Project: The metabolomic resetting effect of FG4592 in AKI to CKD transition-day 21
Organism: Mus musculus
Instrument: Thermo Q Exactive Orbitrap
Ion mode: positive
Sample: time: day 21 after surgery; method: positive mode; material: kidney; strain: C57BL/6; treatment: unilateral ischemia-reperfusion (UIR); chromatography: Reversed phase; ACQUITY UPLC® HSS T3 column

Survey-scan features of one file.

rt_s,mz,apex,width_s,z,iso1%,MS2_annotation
157,133.1,8.1e6,10,1,3,
159,132.1,1.2e8,7,1,3,
160,100.1,2.9e7,7,-,-,
160,137.0,2.3e7,6,1,2,
160,149.0,2.3e7,6,1,0,
163,137.0,6.4e7,6,1,1,
163,138.0,3.5e6,7,1,5,
164,137.0,9.7e7,5,1,0,
164,100.1,3.0e7,6,-,-,
164,149.0,2.2e7,6,1,0,
164,138.0,5.2e6,5,1,4,
164,123.1,4.9e6,16,-,-,C6H7N2O+
167,137.0,4.6e7,8,1,1,
167,100.1,3.3e7,6,-,-,
167,130.0,9.5e6,21,1,4,
169,279.2,2.4e7,15,-,-,
169,149.0,2.2e7,9,-,-,
170,130.1,1.1e7,6,1,1,
172,100.1,3.1e7,6,-,-,
175,130.0,3.2e7,6,1,0,
176,100.1,3.2e7,5,-,-,
176,279.2,2.4e7,9,-,-,
178,130.0,1.9e7,9,-,-,
180,324.2,4.6e6,22,-,-,C18H30NO4+
180,294.2,3.5e6,8,-,-,
181,132.1,5.3e7,6,-,-,
181,100.1,3.2e7,10,-,-,
181,130.0,9.4e6,6,-,-,
185,279.2,2.6e7,9,1,17,
185,149.0,2.5e7,18,1,1,
187,132.1,2.2e8,7,1,7,
187,153.0,1.4e7,6,1,1,
187,294.2,7.9e6,15,1,13,
187,118.1,5.5e6,9,1,10,
188,132.1,2.1e8,7,1,0,
188,86.1,2.9e7,9,1,6,
188,137.0,7.7e6,6,-,-,
191,153.0,4.1e7,7,1,1,
191,279.2,2.6e7,41,-,-,
191,149.0,2.3e7,6,1,2,
191,133.1,1.5e7,7,1,7,
191,276.1,3.2e6,16,-,-,
193,132.1,1.8e8,6,1,0,C6H14NO2+
193,153.0,4.8e7,6,1,0,
193,149.0,2.4e7,4,1,1,
194,100.1,3.3e7,28,1,6,
195,153.0,1.2e7,4,1,2,
197,130.1,5.8e6,4,1,6,
203,118.1,6.0e6,40,1,9,
206,113.0,3.8e6,24,1,5,C4H5N2O2+
207,130.0,5.5e6,13,-,-,
210,130.1,4.6e6,6,1,2,
212,182.1,6.1e6,7,1,1,
213,182.1,1.0e7,7,1,0,
213,137.0,4.0e6,10,-,-,
215,182.1,1.4e7,6,1,0,
216,165.1,8.1e6,6,1,6,
216,136.1,6.8e6,6,1,6,
218,182.1,3.5e7,6,1,0,
218,100.1,3.2e7,7,1,1,
218,132.1,2.9e7,9,1,10,C6H14NO2+
218,183.1,3.5e6,7,1,5,
219,136.1,8.9e6,6,1,8,
219,165.1,6.8e6,6,1,8,
221,132.1,4.4e7,6,1,7,C6H14NO2+
221,86.1,6.8e6,10,-,-,
223,132.1,4.0e7,13,1,7,C6H14NO2+
223,149.0,2.3e7,28,1,1,
225,100.1,3.4e7,10,-,-,
225,130.0,5.3e6,16,-,-,
228,324.2,5.5e6,41,-,-,C18H30NO4+
228,130.1,5.0e6,6,1,3,
228,137.0,4.0e6,19,-,-,
231,132.1,2.7e7,6,-,-,
233,100.1,3.3e7,6,1,5,
233,118.1,5.1e6,12,1,9,
234,132.1,3.0e7,6,1,10,
234,324.2,5.1e6,18,-,-,C18H30NO4+
235,86.1,5.3e6,12,-,-,
237,132.1,4.2e7,6,1,7,
238,132.1,5.6e7,6,1,5,
238,279.2,2.5e7,13,1,18,
240,149.0,2.4e7,15,-,-,
240,130.0,4.9e6,10,1,6,
241,132.1,1.0e8,7,1,7,
241,100.1,3.5e7,13,1,1,
243,86.1,1.3e7,7,1,6,
244,132.1,1.0e8,9,1,7,
246,137.0,3.8e6,6,1,11,
249,149.0,2.3e7,9,-,-,
249,118.1,5.2e6,9,-,-,
250,324.2,6.0e6,9,-,-,C18H30NO4+
252,100.1,3.3e7,9,-,-,
252,149.0,2.3e7,8,-,-,
253,118.1,5.0e6,6,-,-,
255,130.0,5.1e6,14,-,-,
256,149.0,2.3e7,30,-,-,
256,137.0,4.3e6,27,-,-,
258,130.1,4.4e6,6,-,-,
264,279.2,2.5e7,23,-,-,
264,118.1,5.9e6,36,1,10,
264,130.0,5.2e6,10,-,-,
265,324.2,5.9e6,86,-,-,C18H30NO4+
270,100.1,3.5e7,24,-,-,
270,279.2,2.6e7,17,-,-,
270,130.0,5.4e6,14,-,-,
276,100.1,3.3e7,6,-,-,
279,100.1,3.5e7,8,-,-,
281,279.2,2.4e7,11,-,-,
282,132.1,3.8e6,7,-,-,
285,149.0,2.2e7,11,-,-,
290,149.0,2.2e7,6,-,-,
291,279.2,2.4e7,26,-,-,
293,132.1,3.9e6,6,-,-,
294,100.1,3.2e7,21,1,1,
294,279.2,2.4e7,8,-,-,
294,149.0,2.3e7,8,-,-,
296,130.1,4.9e6,6,1,6,
296,137.0,4.0e6,29,-,-,
300,137.0,5.2e6,6,1,11,
300,130.0,5.1e6,12,-,-,
302,149.0,2.2e7,20,-,-,
302,118.1,5.1e6,11,-,-,
303,137.0,1.1e7,8,1,5,
305,100.1,3.0e7,14,-,-,
305,132.1,4.0e6,18,1,7,
314,279.2,2.2e7,8,-,-,
314,130.0,4.9e6,11,1,3,
315,279.2,2.1e7,6,-,-,
317,149.0,2.0e7,5,-,-,
317,194.1,4.1e6,15,1,13,
317,285.1,3.1e6,6,1,11,
318,149.0,2.0e7,5,-,-,
318,137.0,4.8e6,26,1,2,
322,130.1,4.6e6,5,-,-,
323,118.1,4.8e6,21,-,-,
326,149.0,2.1e7,5,-,-,
328,100.1,3.3e7,9,1,6,
328,279.2,2.3e7,14,-,-,
329,149.0,2.2e7,9,-,-,
331,279.2,2.2e7,8,-,-,
331,130.0,5.1e6,12,-,-,
331,132.1,3.8e6,8,1,6,
331,285.1,3.1e6,6,1,12,
334,297.0,7.2e6,8,-,-,
334,130.1,4.6e6,6,-,-,
335,100.1,3.1e7,21,-,-,
335,149.0,2.2e7,18,1,1,
337,279.2,2.3e7,6,-,-,
337,132.1,3.7e6,7,1,7,
338,279.2,2.2e7,9,-,-,
338,149.0,2.1e7,6,1,1,
341,166.1,1.3e7,6,1,3,
341,120.1,6.3e6,6,-,-,C8H10N+
344,166.1,4.0e8,4,1,12,
344,120.1,2.0e8,4,1,11,C8H10N+
344,149.1,3.7e6,7,1,12,C9H9O2+
346,120.1,2.3e8,6,1,10,C8H10N+
346,118.1,6.0e6,9,1,6,
346,131.0,4.1e6,6,-,-,
346,132.1,3.6e6,6,-,-,
347,166.1,4.7e8,4,1,10,
347,120.1,2.4e8,6,1,9,
347,328.1,1.5e7,9,1,16,
347,130.0,5.1e6,7,1,4,
347,118.1,3.6e6,4,1,9,
347,310.1,3.5e6,9,1,19,
347,103.1,3.1e6,6,-,-,
350,100.1,2.7e7,6,-,-,
352,100.1,2.7e7,6,-,-,
352,149.0,2.0e7,6,-,-,
353,130.0,4.8e6,9,-,-,
355,100.1,3.2e7,11,-,-,
355,279.2,2.1e7,6,1,18,
355,118.1,4.6e6,9,-,-,
356,149.0,2.0e7,8,-,-,
358,149.0,2.1e7,9,-,-,
361,279.2,2.1e7,8,1,2,
364,149.0,2.0e7,11,-,-,
368,149.0,1.9e7,5,-,-,
368,243.2,4.4e6,6,-,-,
370,130.0,5.0e6,22,-,-,
370,132.1,3.5e6,17,1,7,
375,100.1,3.1e7,14,1,0,
375,279.2,2.2e7,20,1,17,
375,137.0,3.3e6,52,-,-,
376,130.1,4.9e6,6,1,2,
382,279.2,2.1e7,20,-,-,
382,130.1,4.5e6,6,1,2,
384,243.2,3.2e7,5,1,5,
384,243.7,9.0e6,5,-,-,
384,485.4,5.8e6,5,-,-,
384,521.3,4.8e6,5,-,-,
390,118.1,5.1e6,38,-,-,
391,149.0,1.9e7,6,-,-,
394,304.2,3.5e6,6,1,7,CAR 7:1;O2; C14H25NO6 [M+H]+
394,256.8,3.1e6,5,-,-,
396,100.1,3.2e7,30,-,-,
396,130.1,4.9e6,6,-,-,
398,149.0,1.9e7,6,1,1,
